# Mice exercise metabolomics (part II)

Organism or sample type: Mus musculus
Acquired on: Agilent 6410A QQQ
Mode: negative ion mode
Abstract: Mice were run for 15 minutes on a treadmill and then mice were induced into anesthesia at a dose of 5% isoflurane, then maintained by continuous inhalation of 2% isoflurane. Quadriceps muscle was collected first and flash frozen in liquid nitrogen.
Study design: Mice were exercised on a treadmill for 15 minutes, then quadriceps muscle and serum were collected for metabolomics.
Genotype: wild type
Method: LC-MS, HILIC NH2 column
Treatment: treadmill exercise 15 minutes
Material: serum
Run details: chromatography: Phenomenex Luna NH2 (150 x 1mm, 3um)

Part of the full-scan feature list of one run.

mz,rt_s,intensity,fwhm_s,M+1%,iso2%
463.044,982,1.5e3,5,-,-
289.040,982,1.4e3,7,-,-
156.996,982,1.3e3,11,-,-
173.963,982,8.4e2,27,-,-
248.977,983,3.3e3,36,-,-
154.921,983,3.0e3,10,-,-
127.081,983,2.7e3,8,-,-
195.816,983,1.3e3,15,-,-
327.014,983,9.8e2,9,-,-
114.930,983,9.6e2,41,-,-
310.800,983,9.4e2,16,-,-
426.086,983,8.5e2,7,-,-
192.900,983,8.5e2,13,-,-
160.847,984,1.2e3,12,-,-
463.039,984,1.1e3,9,-,-
208.860,984,1.1e3,8,-,-
172.891,984,9.1e2,9,-,-
210.933,985,2.2e3,25,-,-
170.902,985,1.1e3,9,-,-
171.141,985,9.9e2,44,-,-
232.930,987,3.7e3,14,-,-
274.056,987,1.7e3,40,-,-
263.057,987,9.7e2,16,-,-
156.915,987,8.8e2,9,-,-
232.926,988,4.1e3,8,14,-
397.975,988,1.7e3,7,-,-
188.907,988,1.1e3,14,-,-
395.980,989,3.0e3,7,-,-
360.003,989,2.5e3,8,-,-
132.941,989,2.4e3,42,-,-
344.035,989,1.5e3,26,-,-
470.259,989,1.2e3,35,-,-
115.079,989,8.5e2,15,-,-
108.907,990,1.2e3,21,-,-
110.902,990,1.2e3,29,-,-
288.914,990,1.1e3,28,-,-
596.023,991,1.7e3,22,25,-
559.071,991,1.2e3,19,-,-
236.865,992,2.2e3,11,-,-
220.890,992,1.4e3,24,-,-
285.107,992,1.0e3,27,-,-
256.238,992,9.5e2,62,-,-
487.286,993,2.1e3,30,-,-
344.037,994,1.1e3,16,-,-
331.108,994,1.0e3,24,-,-
261.062,995,1.6e3,12,-,-
317.983,995,1.1e3,7,-,-
433.301,995,9.3e2,5,-,-
250.985,995,9.1e2,29,-,-
345.015,996,1.6e3,11,-,-
380.990,996,1.6e3,8,-,-
157.127,996,1.6e3,44,-,-
382.989,996,1.1e3,6,-,-
401.007,996,9.4e2,8,36,-
685.026,996,8.8e2,6,-,-
472.885,996,8.8e2,7,-,-
398.957,997,3.6e3,6,-,-
434.919,997,2.4e3,8,-,-
647.067,997,1.5e3,6,-,-
280.027,997,1.4e3,8,-,-
345.092,997,1.3e3,22,-,-
418.946,997,1.3e3,8,-,-
670.092,998,2.3e3,6,-,-
211.004,998,1.8e3,12,-,-
489.282,998,1.2e3,34,-,-
444.242,998,9.5e2,33,-,-
421.985,999,3.7e3,8,18,-
424.032,999,1.8e3,7,-,-
261.059,999,1.7e3,12,-,-
156.993,999,1.3e3,25,-,-
337.061,999,1.2e3,6,-,-
685.109,999,1.2e3,6,-,-
419.034,999,1.1e3,8,-,-
249.038,1000,3.7e3,13,-,-
693.121,1000,2.9e3,5,-,-
134.050,1000,2.3e3,7,-,-
457.947,1000,2.2e3,7,-,-
708.134,1000,1.9e3,5,-,-
404.017,1000,1.9e3,9,26,59
368.041,1000,1.7e3,8,-,-
437.003,1000,1.6e3,8,-,-
731.073,1000,1.4e3,6,-,-
495.915,1000,1.4e3,8,-,-
459.941,1000,1.2e3,6,-,-
493.921,1000,1.1e3,8,-,-
472.961,1000,1.0e3,7,-,-
144.054,1000,1.0e3,5,-,-
339.040,1000,9.8e2,12,-,-
488.280,1000,9.7e2,9,-,-
285.102,1000,8.7e2,13,-,-
435.008,1001,2.8e3,7,-,-
404.014,1001,1.9e3,9,26,58
192.903,1001,8.4e2,7,-,-
441.971,1001,8.4e2,8,-,-
116.964,1002,1.1e3,28,-,-
472.249,1002,8.3e2,10,-,-
258.925,1003,1.0e3,18,-,-
112.900,1003,9.5e2,37,-,-
250.981,1003,8.3e2,17,-,-
141.019,1004,9.7e2,15,-,-
